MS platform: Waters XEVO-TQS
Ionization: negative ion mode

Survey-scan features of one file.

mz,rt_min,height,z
551.992,0.24,3.0e6,-
215.133,0.24,2.7e6,-
288.803,0.24,2.1e6,-
432.047,0.27,4.1e6,-
96.788,0.27,2.0e6,-
552.248,0.31,2.3e6,-
552.120,0.31,2.2e6,-
552.504,0.34,2.8e6,-
510.005,0.34,2.3e6,-
287.075,0.41,3.2e6,-
552.184,0.41,2.6e6,-
262.817,0.41,2.4e6,-
186.587,0.44,3.1e6,-
210.845,0.44,2.5e6,-
186.459,0.48,3.5e6,-
262.625,0.48,2.6e6,-
168.794,0.48,2.0e6,-
313.701,0.51,3.5e6,-
448.880,0.54,3.1e6,-
412.909,0.54,3.0e6,-
262.753,0.54,2.2e6,-
208.349,0.54,2.2e6,-
194.844,0.54,2.2e6,-
235.295,0.54,2.1e6,-
210.781,0.58,2.5e6,-
314.725,0.58,2.0e6,-
286.243,0.61,3.1e6,-
412.845,0.61,2.7e6,-
313.253,0.61,2.5e6,-
210.717,0.61,2.3e6,-
262.881,0.61,2.0e6,-
168.537,0.61,1.9e6,-
412.781,0.65,2.8e6,-
373.866,0.65,2.3e6,-
155.416,0.65,2.2e6,-
432.175,0.68,3.4e6,-
628.670,0.68,3.1e6,-
274.978,0.68,2.2e6,-
630.334,0.68,1.9e6,-
313.893,0.71,3.1e6,-
186.779,0.75,2.9e6,-
187.099,0.75,2.7e6,-
552.056,0.78,3.3e6,-
628.734,0.78,2.5e6,-
288.675,0.78,2.2e6,-
171.098,0.78,2.1e6,-
509.941,0.78,2.0e6,-
551.032,0.82,2.9e6,-
629.246,0.82,2.3e6,-
551.672,0.82,2.3e6,-
161.817,0.82,2.1e6,-
108.949,0.85,2.8e6,-
262.881,0.88,3.0e6,-
295.844,0.88,2.1e6,-
274.402,0.92,3.3e6,-
186.523,0.92,2.5e6,-
95.316,0.92,2.2e6,-
156.441,0.92,2.2e6,-
507.957,0.92,2.0e6,-
186.843,0.99,3.7e6,-
628.094,0.99,2.7e6,-
551.544,0.99,2.1e6,-
262.689,0.99,2.0e6,-
628.606,1.02,3.5e6,-
274.850,1.02,2.4e6,-
140.823,1.02,2.0e6,-
412.845,1.05,2.3e6,-
186.651,1.09,2.9e6,-
274.338,1.16,2.2e6,-
448.816,1.19,4.2e6,-
628.030,1.19,3.3e6,-
509.941,1.19,2.5e6,-
97.172,1.19,2.1e6,-
286.243,1.22,3.3e6,-
208.797,1.26,8.3e6,-
208.925,1.26,7.5e6,-
286.819,1.26,7.2e6,-
208.733,1.26,7.1e6,-
286.627,1.26,7.1e6,-
209.053,1.26,6.1e6,-
208.861,1.26,6.1e6,-
208.413,1.26,6.1e6,-
287.075,1.26,6.0e6,-
208.669,1.26,5.7e6,-
208.477,1.26,5.6e6,-
286.691,1.26,5.6e6,-
208.605,1.26,5.4e6,-
286.499,1.26,5.3e6,-
209.117,1.26,4.9e6,-
286.883,1.26,4.6e6,-
288.739,1.26,4.2e6,-
210.845,1.26,4.1e6,-
288.867,1.26,4.1e6,-
286.307,1.26,4.0e6,-
209.181,1.26,3.8e6,-
208.285,1.26,3.8e6,-
286.371,1.26,3.7e6,-
208.349,1.26,3.6e6,-
210.909,1.26,3.5e6,-
210.589,1.26,3.4e6,-
364.457,1.26,3.2e6,-
211.037,1.26,3.2e6,-
288.803,1.26,3.1e6,-
287.011,1.26,3.0e6,-
210.653,1.26,2.9e6,-
288.611,1.26,2.7e6,-
288.547,1.26,2.3e6,-
211.101,1.26,2.1e6,-
194.716,1.26,1.9e6,-
286.755,1.29,5.6e6,-
509.877,1.33,2.4e6,-
287.139,1.36,2.4e6,-
171.034,1.36,2.1e6,-
550.968,1.39,3.6e6,-
214.365,1.39,3.0e6,-
432.943,1.39,2.3e6,-
155.416,1.39,2.1e6,-
156.953,1.43,3.8e6,-
373.162,1.46,4.0e6,-
274.402,1.46,2.4e6,-
275.042,1.46,2.2e6,-
97.044,1.50,3.5e6,-
336.807,1.53,4.7e7,-
336.679,1.53,4.6e7,-
336.551,1.53,4.5e7,-
336.871,1.53,4.2e7,-
336.935,1.53,4.1e7,-
336.423,1.53,3.9e7,-
336.743,1.53,3.9e7,-
336.999,1.53,3.8e7,-
336.615,1.53,3.7e7,-
336.487,1.53,3.7e7,-
336.295,1.53,3.6e7,-
336.359,1.53,3.5e7,-
336.231,1.53,2.8e7,-
337.063,1.53,2.6e7,-
336.167,1.53,2.3e7,-
337.127,1.53,2.3e7,-
396.844,1.53,2.0e7,-
414.573,1.53,1.8e7,-
396.268,1.53,1.6e7,-
337.255,1.53,1.5e7,-
414.381,1.53,1.5e7,-
396.396,1.53,1.5e7,-
414.509,1.53,1.3e7,-
335.591,1.53,1.3e7,-
337.383,1.53,1.2e7,-
414.317,1.53,1.2e7,-
337.319,1.53,1.2e7,-
474.546,1.53,1.2e7,-
474.674,1.53,1.1e7,-
474.482,1.53,1.1e7,-
337.831,1.53,1.1e7,-
415.021,1.53,1.1e7,-
414.957,1.53,1.1e7,-
335.399,1.53,1.1e7,-
414.189,1.53,1.1e7,-
474.418,1.53,1.1e7,-
474.866,1.53,1.0e7,-
474.290,1.53,1.0e7,-
474.226,1.53,1.0e7,-
337.767,1.53,1.0e7,-
474.610,1.53,1.0e7,-
337.511,1.53,1.0e7,-
337.895,1.53,9.8e6,-
474.738,1.53,9.1e6,-
337.703,1.53,9.1e6,-
474.802,1.53,8.7e6,-
338.919,1.53,8.3e6,-
474.354,1.53,8.0e6,-
474.162,1.53,8.0e6,-
338.599,1.53,7.8e6,-
338.407,1.53,7.5e6,-
335.271,1.53,7.4e6,-
276.706,1.53,7.4e6,-
338.471,1.53,7.3e6,-
276.770,1.53,7.1e6,-
337.959,1.53,7.1e6,-
338.727,1.53,7.1e6,-
338.663,1.53,7.0e6,-
415.085,1.53,6.9e6,-
276.514,1.53,6.6e6,-
276.642,1.53,6.3e6,-
474.098,1.53,6.2e6,-
276.962,1.53,5.3e6,-
276.386,1.53,5.2e6,-
396.076,1.53,5.2e6,-
276.898,1.53,4.8e6,-
276.450,1.53,4.7e6,-
338.151,1.53,4.4e6,-
338.087,1.53,4.2e6,-
338.279,1.53,4.0e6,-
276.322,1.53,2.7e6,-
339.111,1.53,2.5e6,-
96.788,1.53,2.5e6,-
96.916,1.53,2.4e6,-
140.887,1.56,8.4e6,-
141.143,1.56,6.7e6,-
140.503,1.56,5.1e6,-
174.234,1.60,3.4e6,-
